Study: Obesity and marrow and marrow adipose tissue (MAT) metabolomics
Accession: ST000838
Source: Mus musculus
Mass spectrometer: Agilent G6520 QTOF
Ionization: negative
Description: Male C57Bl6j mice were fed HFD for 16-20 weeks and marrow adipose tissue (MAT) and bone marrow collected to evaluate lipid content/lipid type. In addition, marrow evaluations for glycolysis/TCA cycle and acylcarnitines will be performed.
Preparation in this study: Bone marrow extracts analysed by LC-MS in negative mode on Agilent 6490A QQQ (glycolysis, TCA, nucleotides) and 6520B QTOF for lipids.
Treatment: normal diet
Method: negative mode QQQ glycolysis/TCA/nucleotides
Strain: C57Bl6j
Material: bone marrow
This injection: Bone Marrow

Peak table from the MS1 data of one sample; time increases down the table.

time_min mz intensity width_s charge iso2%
5.97 830.913 1.6e3 30 - -
5.97 421.002 1.2e3 38 - -
5.97 176.012 1.1e3 17 - -
5.97 1008.988 1.1e3 28 - -
5.99 626.953 2.4e3 34 - -
5.99 311.984 1.0e3 21 - -
6.00 368.957 3.3e3 40 - -
6.00 625.957 1.8e3 37 - -
6.00 331.963 1.1e3 38 - -
6.02 974.910 4.1e3 29 - -
6.02 476.963 3.7e3 40 - -
6.02 773.950 2.1e3 28 - -
6.02 917.956 2.0e3 26 - -
6.02 1121.907 1.6e3 26 - -
6.02 919.954 1.2e3 29 - -
6.02 288.013 1.1e3 29 - -
6.04 1034.866 3.1e3 30 - -
6.04 329.964 2.3e3 9 - -
6.04 573.912 1.8e3 33 - -
6.04 434.930 1.7e3 37 - -
6.04 1123.904 1.5e3 27 - -
6.05 292.060 2.3e3 65 - -
6.05 772.957 1.7e3 27 - -
6.07 976.908 4.2e3 29 1 40
6.07 479.956 2.6e3 36 - -
6.07 515.955 2.2e3 36 - -
6.07 353.011 1.1e3 21 - -
6.09 684.911 3.3e3 34 1 18
6.09 1036.866 1.7e3 26 - -
6.09 370.954 1.5e3 34 - -
6.09 662.951 1.2e3 29 - -
6.10 1032.870 2.7e3 27 1 -
6.10 831.908 2.6e3 33 - -
6.10 265.048 1.4e3 62 - -
6.10 522.285 1.0e3 14 - -
6.12 945.828 4.7e3 26 1 -
6.12 534.922 2.3e3 32 - -
6.14 1003.785 3.3e3 26 - -
6.14 943.831 2.9e3 27 - -
6.14 1005.783 2.6e3 25 1 -
